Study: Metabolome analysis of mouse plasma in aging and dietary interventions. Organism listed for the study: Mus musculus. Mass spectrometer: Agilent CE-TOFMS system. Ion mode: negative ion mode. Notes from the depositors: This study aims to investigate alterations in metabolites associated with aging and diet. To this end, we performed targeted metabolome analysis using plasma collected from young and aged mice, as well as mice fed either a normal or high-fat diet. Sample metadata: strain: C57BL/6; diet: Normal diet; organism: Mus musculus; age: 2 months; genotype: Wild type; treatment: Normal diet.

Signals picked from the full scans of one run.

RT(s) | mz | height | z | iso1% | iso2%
1380 | 118.723 | 1.8e3 | - | - | -
1381 | 60.455 | 4.5e3 | - | - | -
1381 | 120.843 | 2.7e3 | - | - | -
1381 | 118.337 | 2.0e3 | - | - | -
1381 | 92.481 | 1.8e3 | - | - | -
1382 | 58.802 | 4.3e3 | - | - | -
1382 | 61.090 | 3.3e3 | - | - | -
1382 | 92.336 | 2.7e3 | - | - | -
1382 | 96.974 | 1.6e3 | - | - | -
1383 | 75.980 | 2.1e3 | - | - | -
1383 | 92.436 | 1.9e3 | - | - | -
1383 | 58.696 | 4.2e3 | - | - | -
1383 | 58.589 | 3.6e3 | - | - | -
1383 | 121.560 | 1.8e3 | - | - | -
1383 | 194.984 | 1.6e3 | - | - | -
1384 | 119.644 | 1.3e4 | - | - | -
1384 | 60.419 | 4.9e3 | - | - | -
1384 | 92.314 | 2.8e3 | - | - | -
1385 | 61.112 | 2.9e3 | - | - | -
1385 | 61.582 | 1.7e3 | - | - | -
1386 | 61.664 | 1.6e3 | - | - | -
1387 | 137.048 | 1.9e3 | - | - | -
1387 | 62.032 | 2.5e3 | - | - | -
1388 | 60.121 | 9.1e3 | - | - | -
1388 | 118.299 | 2.2e3 | - | - | -
1388 | 61.482 | 1.9e3 | - | - | -
1388 | 92.570 | 1.5e3 | - | - | -
1389 | 94.015 | 3.7e3 | - | - | -
1389 | 61.368 | 2.0e3 | - | - | -
1389 | 121.701 | 1.8e3 | - | - | -
1389 | 62.094 | 1.5e3 | - | - | -
1390 | 60.288 | 5.7e3 | - | - | -
1390 | 60.800 | 2.8e3 | - | - | -
1390 | 118.971 | 1.9e3 | - | - | -
1390 | 123.994 | 1.9e3 | - | - | -
1390 | 124.040 | 1.5e3 | - | - | -
1391 | 120.894 | 2.9e3 | - | - | -
1391 | 61.140 | 2.6e3 | - | - | -
1391 | 61.281 | 2.2e3 | - | - | -
1391 | 144.991 | 1.5e3 | - | - | -
1391 | 120.831 | 3.0e3 | - | - | -
1391 | 92.269 | 2.9e3 | - | - | -
1391 | 134.043 | 2.5e3 | - | - | -
1391 | 118.565 | 2.0e3 | - | - | -
1392 | 61.090 | 3.2e3 | - | - | -
1392 | 106.022 | 1.6e3 | - | - | -
1394 | 60.148 | 7.6e3 | - | - | -
1394 | 121.843 | 1.6e3 | - | - | -
1394 | 61.801 | 1.5e3 | - | - | -
1395 | 59.979 | 1.3e4 | - | - | -
1395 | 60.777 | 3.0e3 | - | - | -
1395 | 61.194 | 2.4e3 | - | - | -
1395 | 61.714 | 1.6e3 | - | - | -
1396 | 118.110 | 2.1e3 | - | - | -
1396 | 61.683 | 1.6e3 | - | - | -
1397 | 92.132 | 7.9e3 | - | - | -
1397 | 92.448 | 1.9e3 | - | - | -
1397 | 194.988 | 1.6e3 | - | - | -
1397 | 60.288 | 5.7e3 | - | - | -
1399 | 123.993 | 2.0e3 | - | - | -
1399 | 194.984 | 1.5e3 | - | - | -
1400 | 60.872 | 2.6e3 | - | - | -
1400 | 118.078 | 2.0e3 | - | - | -
1401 | 59.698 | 1.3e4 | - | - | -
1401 | 61.609 | 1.6e3 | - | - | -
1401 | 118.755 | 1.8e3 | - | - | -
1401 | 106.021 | 1.6e3 | - | - | -
1402 | 59.983 | 1.4e4 | - | - | -
1402 | 58.776 | 4.4e3 | - | - | -
1403 | 59.941 | 8.0e3 | - | - | -
1403 | 60.500 | 4.2e3 | - | - | -
1403 | 118.857 | 1.8e3 | - | - | -
1403 | 61.299 | 2.2e3 | - | - | -
1403 | 92.403 | 2.0e3 | - | - | -
1403 | 61.953 | 1.5e3 | - | - | -
1404 | 92.191 | 3.8e3 | - | - | -
1404 | 92.291 | 3.0e3 | - | - | -
1404 | 121.528 | 1.9e3 | - | - | -
1405 | 92.133 | 8.2e3 | - | - | -
1405 | 58.589 | 3.4e3 | - | - | -
1405 | 61.172 | 2.5e3 | - | - | -
1405 | 91.037 | 1.8e3 | - | - | -
1405 | 61.728 | 1.6e3 | - | - | -
1405 | 121.689 | 1.6e3 | - | - | -
1406 | 120.619 | 3.6e3 | - | - | -
1406 | 62.024 | 2.3e3 | - | - | -
1406 | 121.625 | 1.8e3 | - | - | -
1407 | 122.042 | 3.0e3 | - | - | -
1407 | 134.047 | 2.0e3 | - | - | -
1407 | 118.844 | 1.8e3 | - | - | -
1407 | 118.964 | 1.8e3 | - | - | -
1407 | 120.754 | 3.4e3 | - | - | -
1407 | 120.926 | 2.6e3 | - | - | -
1408 | 120.856 | 3.0e3 | - | - | -
1408 | 118.350 | 2.0e3 | - | - | -
1409 | 59.653 | 1.5e4 | - | - | -
1409 | 60.319 | 5.4e3 | - | - | -
1409 | 60.464 | 4.3e3 | - | - | -
1409 | 60.491 | 4.3e3 | - | - | -
1409 | 118.388 | 2.0e3 | - | - | -
1409 | 61.527 | 1.8e3 | - | - | -
1409 | 124.034 | 1.7e3 | - | - | -
1410 | 118.552 | 2.0e3 | - | - | -
1410 | 94.015 | 4.0e3 | - | - | -
1411 | 120.575 | 3.8e3 | - | - | -
1412 | 118.432 | 2.1e3 | - | - | -
1412 | 118.489 | 2.1e3 | - | - | -
1412 | 118.971 | 1.7e3 | - | - | -
1412 | 194.984 | 1.5e3 | - | - | -
1413 | 61.482 | 1.8e3 | - | - | -
1414 | 106.021 | 1.6e3 | - | - | -
1414 | 77.993 | 2.8e3 | - | - | -
1415 | 118.837 | 1.6e3 | - | - | -
1416 | 121.240 | 2.4e3 | - | - | -
1416 | 123.993 | 2.1e3 | - | - | -
1416 | 121.740 | 1.5e3 | - | - | -
1417 | 121.451 | 2.0e3 | - | - | -
1417 | 61.532 | 1.8e3 | - | - | -
1417 | 144.996 | 1.6e3 | - | - | -
1418 | 61.163 | 2.5e3 | - | - | -
1418 | 60.963 | 2.5e3 | - | - | -
1418 | 120.804 | 3.0e3 | - | - | -
1418 | 118.186 | 2.3e3 | - | - | -
1420 | 77.024 | 1.5e3 | - | - | -
1420 | 118.084 | 1.9e3 | - | - | -
1420 | 121.586 | 1.8e3 | - | - | -
1421 | 121.419 | 1.9e3 | - | - | -
1422 | 60.681 | 3.3e3 | - | - | -
1422 | 121.176 | 2.5e3 | - | - | -
1422 | 61.728 | 1.6e3 | - | - | -
1422 | 59.979 | 1.4e4 | - | - | -
1422 | 92.132 | 8.4e3 | - | - | -
1422 | 92.162 | 4.6e3 | - | - | -
1422 | 92.224 | 3.4e3 | - | - | -
1422 | 121.143 | 2.8e3 | - | - | -
1423 | 123.989 | 2.1e3 | - | - | -
1423 | 134.047 | 2.0e3 | - | - | -
1424 | 120.792 | 3.0e3 | - | - | -
1424 | 60.112 | 9.7e3 | - | - | -
1424 | 61.090 | 3.3e3 | - | - | -
1425 | 60.166 | 6.9e3 | - | - | -
1425 | 61.258 | 2.2e3 | - | - | -
1425 | 696.026 | 1.5e3 | - | - | -
1426 | 58.621 | 3.9e3 | - | - | -
1427 | 60.207 | 6.6e3 | - | - | -
1427 | 60.234 | 6.0e3 | - | - | -
1428 | 60.922 | 2.6e3 | - | - | -
1428 | 92.448 | 2.1e3 | - | - | -
1428 | 59.626 | 1.6e4 | - | - | -
1428 | 59.950 | 7.8e3 | - | - | -
1428 | 60.184 | 7.0e3 | - | - | -
1428 | 682.022 | 1.9e3 | - | - | -
1429 | 124.039 | 1.6e3 | - | - | -
1430 | 60.442 | 4.6e3 | - | - | -
1430 | 58.660 | 4.1e3 | - | - | -
1430 | 119.988 | 6.8e3 | - | - | -
1430 | 120.204 | 6.7e3 | - | - | -
1431 | 59.983 | 1.4e4 | - | - | -
1431 | 77.996 | 3.1e3 | - | - | -
1431 | 92.426 | 1.9e3 | - | - | -
1432 | 62.024 | 2.5e3 | - | - | -
1432 | 118.047 | 2.0e3 | - | - | -
1433 | 120.510 | 4.2e3 | - | - | -
1433 | 118.888 | 1.8e3 | - | - | -
1433 | 61.710 | 1.5e3 | - | - | -
1434 | 123.989 | 1.9e3 | - | - | -
1434 | 144.991 | 1.6e3 | - | - | -
1434 | 59.904 | 8.3e3 | - | - | -
1434 | 120.945 | 2.7e3 | - | - | -
1434 | 61.372 | 2.2e3 | - | - | -
1434 | 118.813 | 1.7e3 | - | - | -
1434 | 96.973 | 1.6e3 | - | - | -
1434 | 62.057 | 1.5e3 | - | - | -
1434 | 696.035 | 1.5e3 | - | - | -
1435 | 60.311 | 5.6e3 | - | - | -
1435 | 61.486 | 2.0e3 | - | - | -
1435 | 94.991 | 1.5e3 | - | - | -
1436 | 60.166 | 7.1e3 | - | - | -
1436 | 60.745 | 3.2e3 | - | - | -
1436 | 120.281 | 6.1e3 | - | - | -
1436 | 61.509 | 1.9e3 | - | - | -
1438 | 59.896 | 8.7e3 | - | - | -
1438 | 92.269 | 2.8e3 | - | - | -
1438 | 60.945 | 2.5e3 | - | - | -
1438 | 120.805 | 3.1e3 | - | - | -
1438 | 120.862 | 3.0e3 | - | - | -
1438 | 121.272 | 2.2e3 | - | - | -
1439 | 61.746 | 1.5e3 | - | - | -
1440 | 62.024 | 2.4e3 | - | - | -
1440 | 118.603 | 2.0e3 | - | - | -
1441 | 120.248 | 6.4e3 | - | - | -
1441 | 121.836 | 1.5e3 | - | - | -
1442 | 59.859 | 9.5e3 | - | - | -
1442 | 61.163 | 2.4e3 | - | - | -
1442 | 118.375 | 2.2e3 | - | - | -
1443 | 59.979 | 1.3e4 | - | - | -
1443 | 121.240 | 2.4e3 | - | - | -
1444 | 60.166 | 6.9e3 | - | - | -
1444 | 121.368 | 2.0e3 | - | - | -
1444 | 60.618 | 3.8e3 | - | - | -
